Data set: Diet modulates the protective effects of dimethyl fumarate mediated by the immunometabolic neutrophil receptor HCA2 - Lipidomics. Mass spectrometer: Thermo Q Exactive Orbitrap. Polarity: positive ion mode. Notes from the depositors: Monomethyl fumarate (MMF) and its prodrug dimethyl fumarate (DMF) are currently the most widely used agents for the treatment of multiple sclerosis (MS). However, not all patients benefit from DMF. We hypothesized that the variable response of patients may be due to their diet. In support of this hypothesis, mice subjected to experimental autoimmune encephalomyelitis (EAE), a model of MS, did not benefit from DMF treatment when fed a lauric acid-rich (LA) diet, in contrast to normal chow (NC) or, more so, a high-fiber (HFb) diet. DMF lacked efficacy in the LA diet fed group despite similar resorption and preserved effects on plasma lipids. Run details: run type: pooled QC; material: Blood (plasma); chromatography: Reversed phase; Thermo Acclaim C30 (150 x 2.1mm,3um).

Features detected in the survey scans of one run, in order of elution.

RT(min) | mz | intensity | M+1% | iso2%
3.02 | 891.569 | 4.4e6 | 63 | -
3.02 | 1081.632 | 3.3e6 | - | -
3.02 | 869.557 | 3.2e6 | 105 | -
3.02 | 712.200 | 2.9e6 | 52 | -
3.02 | 913.582 | 2.7e6 | 84 | -
3.02 | 745.219 | 2.6e6 | - | -
3.02 | 825.530 | 2.6e6 | 88 | -
3.02 | 871.891 | 2.2e6 | - | -
3.02 | 945.267 | 2.0e6 | - | -
3.02 | 767.232 | 1.9e6 | - | -
3.02 | 755.974 | 1.7e6 | 68 | -
3.02 | 679.180 | 1.7e6 | - | -
3.07 | 1029.621 | 3.3e6 | 80 | -
3.07 | 957.930 | 2.7e6 | 174 | -
3.07 | 752.476 | 2.4e6 | - | -
3.07 | 313.271 | 2.3e6 | - | -
3.07 | 1295.804 | 1.8e6 | - | -
3.07 | 689.937 | 1.3e6 | - | -
3.07 | 834.853 | 1.2e6 | 157 | -
3.07 | 781.505 | 1.0e6 | - | -
3.11 | 913.904 | 5.5e6 | 141 | -
3.11 | 1274.821 | 3.2e6 | - | -
3.11 | 1014.149 | 3.2e6 | - | -
3.11 | 825.852 | 3.0e6 | - | -
3.11 | 734.213 | 2.8e6 | - | -
3.11 | 803.518 | 1.8e6 | 90 | -
3.11 | 782.006 | 1.8e6 | - | -
3.11 | 768.491 | 1.7e6 | - | -
3.11 | 805.501 | 1.3e6 | - | -
3.16 | 855.203 | 6.3e6 | 45 | -
3.16 | 1534.992 | 6.1e6 | 90 | -
3.16 | 826.522 | 4.5e6 | - | -
3.16 | 811.177 | 4.2e6 | 109 | -
3.16 | 812.517 | 1.5e6 | 112 | -
3.20 | 572.367 | 8.9e6 | 26 | -
3.20 | 454.290 | 5.1e6 | - | -
3.20 | 796.501 | 3.0e6 | 118 | -
3.20 | 857.215 | 2.5e6 | - | -
3.20 | 781.826 | 2.3e6 | 113 | -
3.25 | 511.385 | 5.1e6 | - | -
3.25 | 522.310 | 4.8e6 | - | -
3.25 | 1090.687 | 2.2e6 | 77 | -
3.25 | 767.820 | 1.6e6 | - | -
3.31 | 551.377 | 7.2e6 | 31 | -
3.31 | 1069.190 | 2.5e6 | 130 | -
3.31 | 492.304 | 2.1e6 | - | -
3.31 | 1133.664 | 1.9e6 | - | -
3.31 | 1030.675 | 1.1e6 | - | -
3.31 | 651.761 | 8.0e5 | - | -
3.36 | 718.465 | 5.7e6 | 101 | -
3.36 | 487.349 | 5.6e6 | - | -
3.36 | 733.140 | 4.5e6 | 113 | -
3.36 | 560.307 | 3.9e6 | 30 | -
3.36 | 480.305 | 3.6e6 | - | -
3.36 | 747.816 | 3.5e6 | 105 | -
3.36 | 1002.642 | 3.2e6 | 95 | -
3.36 | 879.570 | 2.6e6 | 57 | -
3.36 | 893.036 | 1.9e6 | - | -
3.36 | 1024.654 | 1.8e6 | 150 | -
3.36 | 777.164 | 1.7e6 | - | -
3.36 | 752.810 | 1.7e6 | - | -
3.36 | 884.020 | 1.4e6 | - | -
3.36 | 762.490 | 1.4e6 | 183 | -
3.36 | 612.320 | 1.2e6 | - | -
3.36 | 636.417 | 1.2e6 | - | -
3.36 | 545.354 | 1.1e6 | - | -
3.36 | 339.286 | 8.6e5 | - | -
3.36 | 777.499 | 8.3e5 | 160 | -
3.40 | 689.114 | 8.4e6 | 103 | -
3.40 | 703.789 | 8.3e6 | 88 | -
3.40 | 540.362 | 6.6e6 | 27 | -
3.40 | 980.630 | 4.2e6 | 103 | -
3.40 | 870.522 | 1.6e6 | 81 | -
3.40 | 902.086 | 1.5e6 | - | -
3.40 | 914.547 | 1.3e6 | - | -
3.40 | 309.276 | 1.1e6 | - | -
3.40 | 893.537 | 8.9e5 | - | -
3.40 | 562.343 | 8.5e5 | - | -
3.45 | 958.616 | 6.1e6 | 97 | -
3.45 | 826.495 | 2.9e6 | 89 | -
3.45 | 848.508 | 2.6e6 | 78 | -
3.45 | 857.557 | 1.8e6 | 102 | -
3.45 | 795.968 | 1.8e6 | 68 | -
3.45 | 839.995 | 1.5e6 | 77 | -
3.45 | 928.089 | 1.4e6 | - | -
3.45 | 906.076 | 1.4e6 | 89 | -
3.45 | 690.452 | 7.0e5 | - | -
3.45 | 1326.774 | 6.7e5 | - | -
3.45 | 929.593 | 6.6e5 | - | -
3.49 | 570.349 | 5.0e6 | 30 | -
3.49 | 480.341 | 3.4e6 | 26 | -
3.49 | 804.482 | 2.3e6 | 63 | -
3.49 | 817.981 | 1.8e6 | 114 | -
3.49 | 835.544 | 1.7e6 | 88 | -
3.49 | 884.064 | 1.6e6 | 56 | -
3.49 | 813.531 | 1.5e6 | 108 | -
3.49 | 773.956 | 1.5e6 | 88 | -
3.49 | 782.468 | 1.3e6 | 68 | -
3.49 | 791.518 | 1.2e6 | 92 | -
3.49 | 679.412 | 1.0e6 | 40 | -
